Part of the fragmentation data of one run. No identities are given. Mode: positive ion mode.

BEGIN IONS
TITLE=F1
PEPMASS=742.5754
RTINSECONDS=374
184.074 11
311.259 24
312.260 32
313.265 16
339.291 14
340.295 20
341.296 11
599.498 101
600.507 151
601.510 999
END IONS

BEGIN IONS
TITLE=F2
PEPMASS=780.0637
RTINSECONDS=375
146.980 85
184.074 385
575.490 54
575.508 54
591.539 182
597.458 77
597.486 650
638.515 99
721.473 999
732.550 108
758.575 960
759.567 374
760.587 120
778.069 63
END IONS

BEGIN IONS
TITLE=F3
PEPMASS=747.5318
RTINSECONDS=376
86.097 24
125.000 59
184.072 999
185.075 390
745.185 98
END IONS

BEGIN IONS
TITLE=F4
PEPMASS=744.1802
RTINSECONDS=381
184.073 749
313.285 49
314.277 90
315.278 98
316.289 58
549.477 120
575.497 154
600.470 23
600.513 210
601.513 575
601.547 46
602.509 626
602.540 128
603.517 999
END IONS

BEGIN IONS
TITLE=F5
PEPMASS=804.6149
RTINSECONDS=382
184.073 168
576.507 12
619.546 13
649.521 102
663.532 11
746.569 999
804.610 767
END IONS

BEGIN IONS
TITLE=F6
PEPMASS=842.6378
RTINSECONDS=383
184.073 110
759.575 17
784.587 999
842.637 229
END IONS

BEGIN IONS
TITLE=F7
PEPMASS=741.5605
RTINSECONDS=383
313.273 76
314.277 65
599.503 116
600.505 999
END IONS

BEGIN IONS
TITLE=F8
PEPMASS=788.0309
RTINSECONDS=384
125.000 48
184.072 999
185.076 343
186.077 239
187.082 36
603.535 236
647.502 72
772.586 31
785.596 32
END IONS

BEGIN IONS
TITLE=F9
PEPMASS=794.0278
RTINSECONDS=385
184.071 310
611.507 206
625.527 119
650.528 405
651.518 157
652.526 999
653.521 120
735.473 65
735.502 247
735.556 130
735.584 95
784.583 420
785.594 624
786.593 395
END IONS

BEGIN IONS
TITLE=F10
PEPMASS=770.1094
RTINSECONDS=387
184.072 210
339.290 49
340.292 55
341.294 57
342.299 25
579.545 33
580.538 130
581.538 60
601.530 21
625.520 67
626.521 230
627.527 295
628.529 999
629.531 359
END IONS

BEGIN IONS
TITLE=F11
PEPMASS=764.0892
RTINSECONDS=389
164.007 49
184.076 79
185.078 69
186.076 51
253.251 32
578.520 81
579.536 999
623.501 969
625.514 34
625.548 34
721.496 41
734.552 96
734.578 215
736.588 64
END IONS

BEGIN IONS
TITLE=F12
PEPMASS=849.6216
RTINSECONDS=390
184.073 84
185.073 10
203.179 11
225.096 26
339.285 45
339.313 11
625.518 999
651.522 11
734.570 518
748.525 135
790.508 35
849.609 764
END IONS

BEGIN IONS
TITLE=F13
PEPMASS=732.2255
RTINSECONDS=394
125.001 25
184.074 999
185.077 51
589.517 70
590.523 153
591.527 509
591.574 26
END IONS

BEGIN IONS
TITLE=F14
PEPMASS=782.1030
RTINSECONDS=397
146.981 48
184.072 509
185.076 50
186.077 29
526.309 23
577.519 135
599.503 389
723.496 506
760.584 999
761.588 991
762.590 549
END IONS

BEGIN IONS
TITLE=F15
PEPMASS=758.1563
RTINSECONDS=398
125.002 30
184.074 999
185.074 40
329.325 18
615.510 31
615.530 58
616.530 40
617.512 34
617.544 40
740.609 27
755.618 27
END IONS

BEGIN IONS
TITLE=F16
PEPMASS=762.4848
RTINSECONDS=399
86.098 28
125.000 70
184.073 999
185.076 571
186.078 306
760.162 114
END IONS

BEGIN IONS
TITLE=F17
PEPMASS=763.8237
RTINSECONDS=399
125.000 34
184.074 999
185.077 474
186.078 360
187.081 50
761.157 51
END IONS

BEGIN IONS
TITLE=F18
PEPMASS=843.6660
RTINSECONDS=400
184.074 94
658.580 15
701.551 17
702.558 123
760.587 999
784.590 13
785.546 13
785.584 33
785.607 23
810.595 65
843.669 57
END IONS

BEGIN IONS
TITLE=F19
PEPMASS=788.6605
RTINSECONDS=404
86.098 29
125.000 73
184.073 999
185.075 567
186.077 326
523.359 30
524.360 32
786.089 150
END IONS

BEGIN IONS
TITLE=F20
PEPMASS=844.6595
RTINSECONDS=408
184.073 105
761.587 15
786.598 999
END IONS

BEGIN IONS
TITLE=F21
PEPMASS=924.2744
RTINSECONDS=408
266.995 26
281.053 71
297.079 46
341.016 85
355.070 244
371.101 187
429.089 191
445.116 130
503.101 29
519.145 52
837.621 26
889.204 33
889.242 116
924.272 999
END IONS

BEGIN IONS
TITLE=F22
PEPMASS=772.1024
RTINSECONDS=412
184.073 158
185.079 11
206.199 10
333.296 11
339.289 35
340.291 67
341.296 68
342.297 32
343.301 14
603.529 61
628.537 185
629.539 378
630.542 999
631.548 466
END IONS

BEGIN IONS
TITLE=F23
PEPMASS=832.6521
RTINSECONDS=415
184.072 118
603.534 10
604.536 38
745.552 35
774.601 999
832.651 304
END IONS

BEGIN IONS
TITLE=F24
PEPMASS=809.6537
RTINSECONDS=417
124.999 5
184.072 286
604.539 8
626.517 19
667.553 6
668.556 13
750.519 26
774.605 11
791.648 9
809.651 999
END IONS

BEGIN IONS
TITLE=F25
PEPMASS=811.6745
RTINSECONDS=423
184.073 999
185.075 113
809.014 32
END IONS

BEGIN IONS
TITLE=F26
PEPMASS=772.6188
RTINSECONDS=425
184.072 102
629.548 114
630.553 166
631.556 999
END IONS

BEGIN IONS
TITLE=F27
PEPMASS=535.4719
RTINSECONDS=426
252.268 89
253.272 87
264.268 883
265.272 999
270.281 22
282.280 121
283.281 126
505.518 64
517.516 292
535.467 103
END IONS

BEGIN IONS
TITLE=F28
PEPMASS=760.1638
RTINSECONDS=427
86.097 15
124.998 24
184.072 999
185.076 62
617.554 15
618.554 112
619.551 167
741.621 15
742.636 21
END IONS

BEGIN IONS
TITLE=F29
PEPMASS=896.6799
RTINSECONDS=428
184.073 94
185.077 14
755.584 28
811.007 16
812.616 142
813.620 999
838.631 313
END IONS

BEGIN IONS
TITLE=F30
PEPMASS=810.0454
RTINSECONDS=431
124.995 21
146.981 71
184.073 397
185.079 28
526.329 22
605.543 205
627.534 621
668.576 75
751.525 815
788.618 699
789.623 999
790.621 351
808.016 39
810.049 27
END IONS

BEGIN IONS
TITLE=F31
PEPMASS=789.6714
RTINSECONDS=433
86.098 42
125.000 97
184.073 999
184.856 42
184.961 65
185.075 388
524.371 37
525.374 56
606.554 31
787.101 239
END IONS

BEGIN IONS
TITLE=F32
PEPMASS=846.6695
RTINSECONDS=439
184.071 116
419.349 29
661.605 11
705.580 485
788.614 999
END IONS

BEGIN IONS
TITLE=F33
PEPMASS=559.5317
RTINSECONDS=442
285.242 228
286.246 245
313.274 243
314.277 336
523.473 23
524.476 999
542.490 87
END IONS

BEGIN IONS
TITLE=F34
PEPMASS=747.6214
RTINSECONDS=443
265.252 11
308.294 11
309.298 10
604.620 16
605.551 186
606.553 999
END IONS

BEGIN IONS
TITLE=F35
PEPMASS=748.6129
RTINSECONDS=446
184.073 178
605.550 100
606.555 158
607.559 999
END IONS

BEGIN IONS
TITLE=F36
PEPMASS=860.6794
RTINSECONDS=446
184.074 94
632.576 16
677.549 18
773.585 15
801.536 12
802.634 999
860.683 300
END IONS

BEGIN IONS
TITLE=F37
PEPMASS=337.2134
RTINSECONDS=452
55.058 91
57.033 19
59.063 999
67.056 84
79.055 69
81.069 46
95.086 25
133.105 45
175.142 17
181.165 52
189.164 53
254.148 21
263.226 42
279.094 161
END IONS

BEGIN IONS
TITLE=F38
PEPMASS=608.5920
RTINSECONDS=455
309.242 190
311.258 94
313.273 60
339.291 999
341.307 91
383.135 63
384.144 71
439.211 82
440.212 170
495.265 156
496.273 619
552.331 519
573.491 689
591.505 60
END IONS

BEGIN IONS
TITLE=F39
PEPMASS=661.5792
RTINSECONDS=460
269.227 88
270.231 88
287.237 155
288.242 144
337.276 266
338.277 282
339.290 691
340.294 955
361.276 152
362.279 191
363.290 78
364.294 85
626.522 673
644.533 999
END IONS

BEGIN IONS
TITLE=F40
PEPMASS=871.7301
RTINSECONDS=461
184.073 127
686.619 16
813.684 999
871.732 176
END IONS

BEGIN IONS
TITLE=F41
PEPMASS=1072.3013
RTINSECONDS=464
223.065 14
267.000 17
281.052 40
297.085 13
341.021 42
355.069 139
371.102 125
429.088 107
445.121 89
503.106 34
519.138 21
665.457 11
1037.269 82
1072.309 999
END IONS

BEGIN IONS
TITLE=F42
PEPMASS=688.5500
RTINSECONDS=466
111.117 19
149.023 202
265.255 61
279.159 20
283.261 35
366.310 31
367.309 21
389.266 29
393.375 95
541.398 28
653.544 66
671.524 832
686.376 30
688.552 999
END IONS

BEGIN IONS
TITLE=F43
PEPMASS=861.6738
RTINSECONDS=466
633.577 14
678.618 104
774.593 9
802.611 136
803.681 7
803.717 7
842.669 11
858.920 10
861.679 999
END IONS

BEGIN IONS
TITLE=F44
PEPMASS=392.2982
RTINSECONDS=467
57.073 14
71.088 29
72.091 11
113.134 15
121.028 24
122.034 13
149.023 999
150.026 471
167.034 128
168.034 56
261.156 11
262.151 30
279.157 29
280.163 76
END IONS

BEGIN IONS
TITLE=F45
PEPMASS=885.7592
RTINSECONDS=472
184.073 144
607.466 34
657.576 25
657.602 26
700.636 51
798.569 19
825.686 33
827.625 12
827.699 999
868.668 13
868.701 24
885.749 240
END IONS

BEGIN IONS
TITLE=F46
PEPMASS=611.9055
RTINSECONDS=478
239.238 15
257.247 11
265.251 23
311.259 18
313.274 702
339.290 683
341.305 21
577.519 999
595.529 118
END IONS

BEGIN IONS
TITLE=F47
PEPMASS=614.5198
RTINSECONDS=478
266.256 12
312.262 16
313.274 287
314.278 459
315.281 300
339.290 221
340.294 438
341.297 338
342.310 15
343.312 10
577.521 40
578.523 75
579.525 999
597.537 123
END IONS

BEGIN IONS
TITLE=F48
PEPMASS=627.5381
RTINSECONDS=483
265.254 14
327.289 306
328.292 323
339.290 339
340.293 321
341.307 28
591.535 26
592.538 999
609.611 10
610.551 88
END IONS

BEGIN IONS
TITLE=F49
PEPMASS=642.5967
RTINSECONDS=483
339.288 85
340.291 292
341.296 452
342.298 356
343.302 140
605.541 91
606.544 69
607.547 999
625.558 118
640.529 23
END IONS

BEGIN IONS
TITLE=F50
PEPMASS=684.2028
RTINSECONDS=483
73.048 8
147.065 17
207.031 40
221.085 59
267.000 27
281.051 44
295.102 15
324.991 8
341.018 208
355.071 146
400.985 26
429.090 343
489.059 12
684.203 999
END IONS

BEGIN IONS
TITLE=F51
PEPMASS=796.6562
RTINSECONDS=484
184.072 112
335.333 9
339.299 7
363.294 6
434.338 8
434.353 7
591.547 10
616.585 11
641.588 48
655.558 38
655.591 73
737.501 8
737.524 6
796.648 999
END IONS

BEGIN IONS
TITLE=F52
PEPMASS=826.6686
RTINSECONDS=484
184.073 71
643.619 40
646.640 13
685.610 193
766.605 10
767.611 104
808.688 48
826.671 999
END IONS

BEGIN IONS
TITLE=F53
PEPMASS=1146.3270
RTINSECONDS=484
221.085 12
266.998 12
281.053 31
341.018 42
355.069 143
371.101 123
415.033 8
429.089 120
445.118 115
503.107 41
519.142 21
577.130 15
1111.285 140
1146.327 999
END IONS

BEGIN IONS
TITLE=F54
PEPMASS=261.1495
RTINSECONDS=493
54.994 135
59.064 47
98.975 999
99.980 335
140.008 108
158.996 307
159.031 154
160.037 539
200.023 387
208.149 351
END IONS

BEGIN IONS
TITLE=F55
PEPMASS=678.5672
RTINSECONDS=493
353.307 39
354.308 57
355.312 57
356.326 26
381.297 96
407.312 75
409.340 43
573.483 84
642.539 24
643.552 116
661.451 37
661.561 93
669.552 28
678.577 999
END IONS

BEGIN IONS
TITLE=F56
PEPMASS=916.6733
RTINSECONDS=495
184.074 11
279.162 6
339.284 8
603.530 14
617.516 6
638.567 29
733.611 84
821.477 6
829.716 16
857.603 101
858.695 115
916.677 999
END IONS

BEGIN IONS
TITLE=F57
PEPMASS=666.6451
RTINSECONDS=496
314.278 54
339.287 41
340.292 76
341.303 108
342.309 112
343.312 75
363.289 38
364.293 88
365.297 86
366.309 40
367.306 49
630.552 39
631.557 999
649.568 263
END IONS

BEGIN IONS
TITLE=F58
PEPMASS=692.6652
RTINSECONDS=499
300.278 46
317.284 58
318.288 81
319.291 49
339.289 329
340.293 468
341.296 293
366.309 45
391.319 164
392.324 376
393.326 351
414.271 48
657.573 999
675.585 907
END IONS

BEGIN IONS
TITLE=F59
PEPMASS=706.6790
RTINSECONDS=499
59.063 999
184.074 377
407.324 45
408.336 45
591.534 54
629.522 49
630.597 98
630.620 91
643.627 70
648.626 216
688.630 153
689.547 66
702.611 44
704.371 44
END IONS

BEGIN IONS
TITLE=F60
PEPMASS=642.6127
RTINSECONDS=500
262.252 83
264.269 17
276.269 156
278.284 20
280.264 16
294.286 26
340.293 43
341.296 40
342.308 27
343.310 24
607.559 224
624.591 22
624.617 32
642.614 999
END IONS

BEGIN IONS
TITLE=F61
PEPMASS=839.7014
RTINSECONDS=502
264.268 19
265.273 11
292.298 29
293.303 21
640.634 7
641.643 46
643.645 8
656.627 72
658.648 27
659.651 165
677.664 23
780.623 177
821.705 400
839.700 999
END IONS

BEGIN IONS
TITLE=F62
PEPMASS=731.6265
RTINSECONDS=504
59.063 114
184.073 146
331.232 12
341.305 16
383.282 13
590.528 70
612.612 21
630.605 31
630.621 167
663.473 22
671.532 39
671.594 11
713.639 17
731.626 999
END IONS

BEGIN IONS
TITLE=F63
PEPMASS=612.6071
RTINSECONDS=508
236.235 8
247.245 6
264.268 557
313.274 130
339.289 125
341.304 15
577.518 266
594.561 18
594.608 15
594.630 12
595.466 7
595.508 11
595.539 18
612.606 999
END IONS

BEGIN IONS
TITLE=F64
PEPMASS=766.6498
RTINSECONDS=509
119.026 47
339.292 47
467.370 185
493.385 122
493.408 58
577.514 116
625.520 411
631.606 80
684.563 193
706.552 56
731.603 36
749.478 34
749.585 29
766.647 999
END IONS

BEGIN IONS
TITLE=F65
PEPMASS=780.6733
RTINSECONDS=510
481.386 132
493.420 86
507.408 127
509.419 239
521.455 121
535.426 98
547.477 142
549.486 156
597.483 72
720.568 111
720.592 76
721.527 101
745.626 118
780.670 999
END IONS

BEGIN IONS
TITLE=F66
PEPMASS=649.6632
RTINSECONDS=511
236.237 11
252.268 27
253.272 17
262.254 16
263.258 14
264.269 268
265.272 210
282.279 44
283.281 36
339.290 37
367.318 50
601.608 37
613.612 154
631.620 999
END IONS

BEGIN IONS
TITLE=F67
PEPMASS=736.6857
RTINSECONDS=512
88.113 999
89.116 55
184.074 101
431.287 120
630.614 263
631.620 443
648.630 103
649.633 204
654.657 76
676.475 84
676.504 57
701.580 202
719.508 68
719.665 78
END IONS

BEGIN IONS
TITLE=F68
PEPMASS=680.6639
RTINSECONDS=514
342.309 40
356.324 52
357.329 35
381.300 151
383.316 62
409.330 211
439.206 42
495.265 180
551.331 212
575.501 190
607.391 284
645.572 121
663.455 999
663.583 79
END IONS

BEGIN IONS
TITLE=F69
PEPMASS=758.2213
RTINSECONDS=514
147.065 18
184.073 11
207.033 14
221.084 38
267.000 9
281.051 168
295.105 9
326.965 15
341.020 74
355.071 53
415.036 69
429.088 88
503.107 139
758.222 999
END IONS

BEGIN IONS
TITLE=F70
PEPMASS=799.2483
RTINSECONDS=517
59.063 45
184.075 39
279.153 18
391.290 89
392.288 65
545.451 25
614.519 15
616.474 27
658.573 52
684.595 16
684.631 49
739.574 17
781.700 17
799.250 999
END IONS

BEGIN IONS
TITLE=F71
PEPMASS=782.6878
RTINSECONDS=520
313.272 102
491.408 67
493.417 99
495.443 66
521.452 99
537.444 74
549.486 999
577.517 396
599.499 167
641.618 353
697.568 89
722.601 89
723.487 179
765.639 61
END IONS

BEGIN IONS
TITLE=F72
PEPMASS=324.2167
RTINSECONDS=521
99.078 27
149.022 413
205.087 176
223.092 20
223.116 71
279.094 45
279.161 396
282.128 34
289.160 46
307.246 12
324.214 999
END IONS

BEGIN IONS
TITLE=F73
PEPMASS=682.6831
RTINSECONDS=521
59.062 94
340.291 44
341.296 40
382.340 66
383.339 47
497.271 75
609.396 73
618.612 37
619.630 81
637.627 52
647.591 493
665.456 430
665.587 132
682.675 999
END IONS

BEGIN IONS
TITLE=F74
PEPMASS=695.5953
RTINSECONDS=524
59.062 288
341.304 146
342.308 379
343.309 316
392.324 217
393.326 342
394.326 173
395.317 277
396.318 321
580.538 788
604.533 162
650.646 162
660.589 999
678.600 697
END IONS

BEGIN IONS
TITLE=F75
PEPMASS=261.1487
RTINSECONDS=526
54.986 35
98.976 999
141.004 338
142.029 113
159.033 180
160.032 691
201.057 135
242.953 74
END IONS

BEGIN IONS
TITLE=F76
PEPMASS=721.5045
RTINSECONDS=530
59.062 37
292.300 19
421.326 19
422.334 24
424.352 30
602.523 18
602.542 15
620.636 25
658.644 36
658.677 16
676.657 22
686.613 55
704.604 24
721.504 999
END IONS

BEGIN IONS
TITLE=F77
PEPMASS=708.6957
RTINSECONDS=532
59.063 133
265.251 31
381.298 11
409.331 999
437.363 72
493.426 12
521.453 20
547.471 15
575.505 56
603.534 567
632.633 57
673.605 19
691.588 36
708.686 705
END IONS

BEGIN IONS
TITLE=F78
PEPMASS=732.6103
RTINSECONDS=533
184.073 149
327.287 29
339.286 41
409.330 142
433.335 35
433.369 24
445.370 22
632.622 21
672.624 88
673.618 24
674.641 26
697.611 104
715.623 98
732.618 999
END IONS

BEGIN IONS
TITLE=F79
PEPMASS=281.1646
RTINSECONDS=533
57.073 11
65.042 17
93.037 10
121.028 43
122.030 29
123.035 30
149.023 582
150.026 787
151.028 999
198.078 11
205.084 26
206.090 80
207.093 151
281.166 232
END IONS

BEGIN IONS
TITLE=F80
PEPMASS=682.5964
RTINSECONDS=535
327.290 84
381.293 75
383.316 245
385.347 77
395.352 70
409.328 214
411.344 113
553.337 34
577.522 254
609.401 50
647.590 123
664.664 144
665.460 250
682.603 999
END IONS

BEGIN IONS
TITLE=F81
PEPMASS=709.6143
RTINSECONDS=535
59.063 123
265.253 24
409.331 528
410.335 724
437.358 23
438.367 22
576.515 23
603.534 79
604.537 622
632.634 66
633.635 49
650.648 29
692.587 37
709.616 999
END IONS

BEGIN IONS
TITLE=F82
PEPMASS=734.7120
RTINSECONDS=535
59.063 57
184.072 62
435.349 29
437.365 33
463.373 115
491.414 92
493.421 23
519.429 44
547.473 84
573.493 24
615.630 33
633.631 120
699.604 48
734.705 999
END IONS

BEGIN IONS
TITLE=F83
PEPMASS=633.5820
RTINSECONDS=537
252.267 90
253.273 58
264.268 999
265.271 756
282.278 142
283.281 111
368.389 26
369.392 25
603.625 106
615.624 458
631.607 37
END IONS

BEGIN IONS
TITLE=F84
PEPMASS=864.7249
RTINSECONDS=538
547.471 611
549.487 106
564.468 59
565.474 156
573.480 36
574.489 48
575.502 999
576.506 123
577.510 160
592.489 52
593.505 82
603.532 153
829.721 561
847.736 353
END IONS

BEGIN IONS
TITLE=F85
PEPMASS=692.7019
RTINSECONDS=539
59.063 83
301.140 68
302.145 56
317.281 28
341.304 50
369.336 91
391.316 46
413.267 162
414.269 240
577.513 58
657.582 115
674.672 140
675.593 64
692.696 999
END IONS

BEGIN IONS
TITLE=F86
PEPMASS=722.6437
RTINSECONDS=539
177.163 30
203.178 23
217.194 22
245.189 57
339.289 31
340.290 45
341.296 27
405.351 24
421.365 25
422.371 41
423.363 361
687.616 293
705.622 95
722.643 999
END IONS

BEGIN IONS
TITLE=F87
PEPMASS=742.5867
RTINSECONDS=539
352.366 15
417.299 18
443.314 213
471.361 9
579.538 6
601.519 189
603.531 196
627.540 11
674.591 7
687.639 9
689.501 14
707.564 7
742.585 999
END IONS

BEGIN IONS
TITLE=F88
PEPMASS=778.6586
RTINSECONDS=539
88.115 21
209.011 21
221.047 72
237.041 27
283.264 37
461.295 50
473.328 138
493.429 30
495.441 20
524.512 23
725.600 41
743.617 477
761.632 87
778.656 999
END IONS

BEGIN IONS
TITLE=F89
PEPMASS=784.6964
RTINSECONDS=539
184.072 601
313.271 100
493.431 77
515.409 41
523.474 38
543.448 37
551.502 999
579.528 36
679.574 41
699.597 121
725.506 32
767.640 52
767.701 38
784.689 725
END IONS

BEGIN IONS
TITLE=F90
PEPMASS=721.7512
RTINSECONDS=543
339.291 39
340.290 37
341.305 26
342.306 24
397.275 29
419.352 23
420.358 33
421.371 35
422.372 41
424.384 23
450.402 28
686.614 999
704.627 138
721.747 41
END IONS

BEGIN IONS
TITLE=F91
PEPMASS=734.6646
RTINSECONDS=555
184.073 439
283.265 59
339.300 49
351.293 77
411.345 91
423.375 46
435.378 67
437.406 77
463.394 46
465.394 72
699.623 999
717.614 182
717.650 86
734.658 982
END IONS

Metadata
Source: Homo sapiens
Strain: HuH-7 Lok
Genotype: PPP1R3B overexpression
Medium: delipidated serum DMEM
Treatment: oleic acid 200 uM
Method: positive mode QTOF lipidomics
Material: cultured hepatoma cells
Time: 24 h
Title: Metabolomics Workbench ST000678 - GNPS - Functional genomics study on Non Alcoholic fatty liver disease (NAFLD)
